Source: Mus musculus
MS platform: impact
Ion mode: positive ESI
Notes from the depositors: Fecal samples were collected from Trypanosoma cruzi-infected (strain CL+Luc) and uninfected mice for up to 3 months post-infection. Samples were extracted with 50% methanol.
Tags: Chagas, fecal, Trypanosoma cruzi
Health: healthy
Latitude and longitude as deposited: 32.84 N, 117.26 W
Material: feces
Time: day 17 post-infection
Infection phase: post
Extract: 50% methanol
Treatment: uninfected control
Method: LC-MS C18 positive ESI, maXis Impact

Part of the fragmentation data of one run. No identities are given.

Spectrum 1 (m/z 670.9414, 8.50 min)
# over 33%
670.940
# 8 to 33%
117.095
# up to 8%
175.136 233.177 389.216 389.252 505.301 563.340 621.382 641.435

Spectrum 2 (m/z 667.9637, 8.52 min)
# over 33%
117.095 175.139 389.254 664.766 665.100 665.435 665.766
# 8 to 33%
621.388 641.936 664.450

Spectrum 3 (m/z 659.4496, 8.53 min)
# over 33%
99.084 115.080 117.096 133.090 157.127 175.102 175.138 447.263 447.291 563.340

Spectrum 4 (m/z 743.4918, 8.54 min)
# over 33%
743.489
# 8 to 33%
117.095 175.137
# up to 8%
186.129 233.177 389.251 447.294 477.267 593.352 651.394

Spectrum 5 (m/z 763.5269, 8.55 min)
# over 33%
117.095 175.136 233.179
# 8 to 33%
103.043 157.108 157.126 389.251 447.293 579.342 695.431

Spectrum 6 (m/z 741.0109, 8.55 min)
# over 33%
117.095 157.126 175.137 233.179 447.292 737.501
# 8 to 33%
186.130 389.254 535.310 593.350

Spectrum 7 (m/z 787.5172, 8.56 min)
# over 33%
787.514
# 8 to 33%
117.095 175.137 447.296
# up to 8%
99.085 157.108 157.127 186.127 233.178 681.402

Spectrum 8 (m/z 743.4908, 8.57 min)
# over 33%
743.489
# 8 to 33%
117.096
# up to 8%
157.126 175.137 186.128 233.178 389.254 447.294 593.352 709.439

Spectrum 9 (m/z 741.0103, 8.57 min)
# over 33%
117.095 157.126 175.137 186.128 233.177 447.293 477.273 593.350 709.437 737.504

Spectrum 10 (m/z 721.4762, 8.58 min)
# over 33%
721.474
# 8 to 33%
117.095
# up to 8%
175.137 186.127 233.180 389.253 433.243 447.298 607.369 665.410

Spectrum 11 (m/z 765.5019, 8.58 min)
# over 33%
765.500
# 8 to 33%
117.095 175.140
# up to 8%
103.043 157.126 186.129 233.179 389.252 447.293 695.424

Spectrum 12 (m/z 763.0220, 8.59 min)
# over 33%
117.096 175.136 759.515 760.015
# 8 to 33%
157.109 186.128 389.253 447.298 579.338 753.469

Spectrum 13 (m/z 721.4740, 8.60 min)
# over 33%
721.474
# up to 8%
115.080 117.095 175.137 447.296 491.284 505.336 549.326 607.370 665.410

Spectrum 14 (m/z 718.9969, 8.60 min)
# over 33%
117.095 175.136 233.179 549.325 607.369
# 8 to 33%
108.091 157.108 447.297 491.283 665.405

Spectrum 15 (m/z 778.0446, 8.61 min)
# over 33%
99.085 117.095 157.108 157.125 175.136 186.127 233.177 389.250 447.293 725.468

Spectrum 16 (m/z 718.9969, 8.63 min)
# over 33%
117.095 175.136
# 8 to 33%
103.044 186.128 233.178 389.255 491.284 549.330 607.370 715.480

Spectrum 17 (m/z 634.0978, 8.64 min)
# over 33%
117.096 175.137 233.178 313.202 389.252 447.292 448.295 505.335 563.381 621.416

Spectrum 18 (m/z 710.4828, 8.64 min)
# over 33%
87.048 99.085 108.089 115.079 117.096 133.089 175.136 233.174 707.466 708.450

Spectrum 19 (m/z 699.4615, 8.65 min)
# over 33%
699.459
# up to 8%
117.058 117.095 175.137 389.218 389.247 505.298 505.335 621.382 679.434

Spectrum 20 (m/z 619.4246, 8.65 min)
# over 33%
117.095 175.138 389.252 505.333 597.348
# 8 to 33%
133.089 157.127 313.202 447.295 539.297

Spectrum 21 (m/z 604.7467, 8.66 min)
# over 33%
117.095 175.139 331.210 389.254 433.270 437.237 447.293 491.307 505.332 563.378

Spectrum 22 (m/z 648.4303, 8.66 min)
# over 33%
648.424
# 8 to 33%
117.094 389.253 612.417 612.911 613.424 645.079 645.411 645.464
# up to 8%
645.749

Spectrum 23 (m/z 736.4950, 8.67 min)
# over 33%
736.495
# 8 to 33%
117.096 175.135 447.295
# up to 8%
99.085 115.080 186.127 233.176 389.255 505.333

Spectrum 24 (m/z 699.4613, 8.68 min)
# over 33%
699.460
# up to 8%
117.094 175.136 186.128 389.221 389.250 447.260 447.290 505.301 563.341

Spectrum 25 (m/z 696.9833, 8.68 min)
# over 33%
99.085 117.096 157.126 175.136 233.179 389.253 447.257 447.293 505.303 621.383

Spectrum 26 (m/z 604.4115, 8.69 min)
# over 33%
117.095 175.136 313.202 331.213 371.246 389.252 437.238 447.294 505.335 553.319

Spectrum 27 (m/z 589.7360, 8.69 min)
# over 33%
99.085 117.094 133.090 175.137 313.203 331.210 389.250 393.210 447.292 505.332

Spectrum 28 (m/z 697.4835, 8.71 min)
# over 33%
117.059 117.096 157.127 175.137 233.176
# 8 to 33%
389.253 447.258 447.293 505.331 670.456

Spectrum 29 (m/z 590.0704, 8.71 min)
# over 33%
117.096 133.090 175.136 389.251 393.212 447.290 505.337 509.296 563.380 587.552

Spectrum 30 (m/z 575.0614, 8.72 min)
# over 33%
117.095 133.089 175.137 313.203 349.182 389.251 407.224 447.295 505.332 563.375
